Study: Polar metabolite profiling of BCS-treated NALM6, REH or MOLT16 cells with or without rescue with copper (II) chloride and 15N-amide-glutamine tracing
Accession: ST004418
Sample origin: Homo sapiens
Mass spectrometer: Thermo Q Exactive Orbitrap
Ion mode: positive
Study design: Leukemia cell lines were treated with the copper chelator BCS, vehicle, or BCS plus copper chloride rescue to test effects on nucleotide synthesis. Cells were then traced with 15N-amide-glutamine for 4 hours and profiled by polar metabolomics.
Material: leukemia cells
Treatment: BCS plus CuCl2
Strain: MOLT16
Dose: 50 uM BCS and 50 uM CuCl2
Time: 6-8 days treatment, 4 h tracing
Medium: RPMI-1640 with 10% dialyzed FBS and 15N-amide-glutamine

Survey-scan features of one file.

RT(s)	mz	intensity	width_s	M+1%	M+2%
491	375.102	1.4e5	32	-	-
493	359.038	7.7e5	6	-	-
493	140.082	6.9e5	7	-	-
493	230.065	5.5e5	18	-	-
493	204.064	5.3e5	13	-	-
493	154.098	3.5e5	7	-	-
493	179.093	3.4e5	6	-	-
493	138.066	3.4e5	10	-	-
493	243.047	3.3e5	16	-	-
493	163.098	3.2e5	6	-	-
493	271.092	3.1e5	26	-	-
493	153.077	2.6e5	13	-	-
493	186.053	2.4e5	12	-	-
493	528.101	2.3e5	6	-	-
493	117.066	2.1e5	19	-	-
493	97.076	2.1e5	15	-	-
493	99.055	2.0e5	44	-	-
493	269.076	1.9e5	25	-	-
493	165.077	1.8e5	19	-	-
493	127.087	1.8e5	19	-	-
493	280.114	1.8e5	16	-	-
493	114.066	1.7e5	13	-	-
493	279.118	1.7e5	22	-	-
493	142.061	1.5e5	19	-	-
493	158.093	1.5e5	15	-	-
493	397.064	1.5e5	9	-	-
493	168.043	1.5e5	6	-	-
493	209.003	1.5e5	20	-	-
493	138.103	1.4e5	26	-	-
493	365.117	1.4e5	54	-	-
493	378.102	1.3e5	53	-	-
493	95.060	1.3e5	22	-	-
493	459.070	9.0e4	7	-	-
494	149.035	5.2e5	13	-	-
494	216.050	4.1e5	22	-	-
494	103.087	3.3e5	53	-	-
494	109.040	2.9e5	15	-	-
494	295.112	2.8e5	20	-	-
494	169.061	2.7e5	15	-	-
494	256.263	1.3e5	57	-	-
